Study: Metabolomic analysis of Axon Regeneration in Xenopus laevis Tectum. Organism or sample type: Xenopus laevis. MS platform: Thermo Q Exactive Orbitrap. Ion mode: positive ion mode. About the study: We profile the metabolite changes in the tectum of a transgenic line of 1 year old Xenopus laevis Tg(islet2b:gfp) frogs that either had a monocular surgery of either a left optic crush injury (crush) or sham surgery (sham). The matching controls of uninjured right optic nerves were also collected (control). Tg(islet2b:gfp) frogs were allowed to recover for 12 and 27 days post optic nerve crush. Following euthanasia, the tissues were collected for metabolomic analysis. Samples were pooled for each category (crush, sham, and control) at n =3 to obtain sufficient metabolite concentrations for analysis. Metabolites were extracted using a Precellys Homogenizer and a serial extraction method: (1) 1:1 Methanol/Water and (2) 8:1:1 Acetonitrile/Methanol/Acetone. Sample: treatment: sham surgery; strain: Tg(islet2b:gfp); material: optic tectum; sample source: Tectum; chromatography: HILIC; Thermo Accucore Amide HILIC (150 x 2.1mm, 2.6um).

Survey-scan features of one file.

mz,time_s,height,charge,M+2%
86.0967,206,3.0e6,-,-
105.0424,206,1.9e6,-,-
146.1171,206,1.3e6,-,-
167.1537,206,1.0e6,-,-
83.0607,207,9.4e7,-,-
81.0451,207,1.4e7,-,-
332.3298,207,7.2e6,1,3
279.0922,207,5.8e6,1,-
337.2392,207,4.7e6,1,-
360.3609,207,2.1e6,1,-
300.2005,207,1.1e6,-,-
368.4236,207,1.0e6,1,-
182.1031,208,3.8e6,1,-
836.5192,208,2.3e6,1,-
83.0607,209,7.7e7,-,-
137.0453,210,7.3e7,1,-
81.0451,210,1.4e7,-,-
95.0606,210,9.0e6,-,-
138.0487,210,3.5e6,-,-
774.5404,210,1.9e6,1,-
138.0658,210,1.9e6,-,-
750.5409,210,1.6e6,1,-
554.2857,210,1.5e6,1,6
748.5249,210,1.1e6,1,-
81.0451,212,1.5e7,-,-
82.0529,212,7.5e6,1,-
83.0607,213,8.5e7,-,-
95.0605,213,9.4e6,-,-
123.0789,213,4.9e6,-,-
530.2857,214,1.0e6,1,-
81.0451,216,1.4e7,-,-
95.0606,216,8.3e6,-,-
878.5660,216,1.1e6,-,-
137.0453,218,5.3e7,-,-
83.0607,220,9.2e7,-,-
284.3300,221,4.4e7,-,-
304.2986,221,4.1e6,-,-
298.3092,221,2.4e6,1,-
300.3249,221,1.7e6,1,-
282.1900,221,1.5e6,-,-
146.1171,221,1.3e6,-,-
318.2909,221,1.2e6,1,12
81.0451,223,1.5e7,-,-
82.0529,223,7.3e6,1,-
130.1587,225,1.5e6,1,-
95.0605,227,1.2e7,-,-
83.0607,228,9.8e7,-,-
154.0718,233,2.3e6,-,-
818.6028,233,1.2e6,1,13
83.0607,234,9.0e7,-,-
114.0661,234,1.4e6,-,-
760.5824,235,3.7e7,1,12
732.5511,235,3.5e7,1,5
806.5665,235,1.8e7,1,18
284.3300,235,1.8e7,-,-
758.5667,235,8.0e6,1,-
782.5671,235,7.4e6,1,9
780.5510,235,6.4e6,1,-
832.5820,235,3.6e6,1,-
730.5355,235,3.4e6,1,-
786.5980,235,3.3e6,1,-
834.5984,235,3.1e6,1,13
804.5507,235,2.2e6,1,-
706.5358,235,1.7e6,-,-
744.5874,235,1.7e6,1,-
810.5992,235,1.7e6,1,-
704.5198,235,1.1e6,-,-
792.5874,235,1.0e6,1,-
83.0607,236,9.3e7,-,-
81.3937,236,1.8e6,-,-
81.0451,237,1.4e7,-,-
82.0529,238,6.3e6,-,-
746.6031,239,5.9e6,1,-
718.5720,239,1.9e6,-,-
84.5082,239,1.9e6,-,-
284.3300,240,1.5e7,-,-
734.5667,240,3.8e6,-,-
100.1122,244,8.7e6,-,-
284.3300,245,1.3e7,-,-
735.5716,245,2.0e6,-,-
788.6148,245,1.3e6,1,-
526.2909,246,8.6e6,1,5
502.2909,246,2.9e6,1,4
500.2752,246,1.3e6,1,6
880.5089,246,1.1e6,1,26
83.0607,247,9.0e7,-,-
100.1122,248,1.3e7,-,-
248.2211,248,1.5e6,1,-
568.3376,249,7.4e6,1,5
544.3377,249,3.6e6,1,6
329.3149,249,3.2e6,1,-
522.3535,251,1.4e7,1,4
542.3221,251,2.1e6,1,-
494.3222,252,1.1e7,1,4
496.3378,252,1.0e7,1,3
301.2838,252,6.5e6,1,-
83.0607,253,8.1e7,-,-
158.1534,253,1.7e6,-,-
118.1225,253,1.0e6,-,-
570.2805,255,3.6e6,-,-
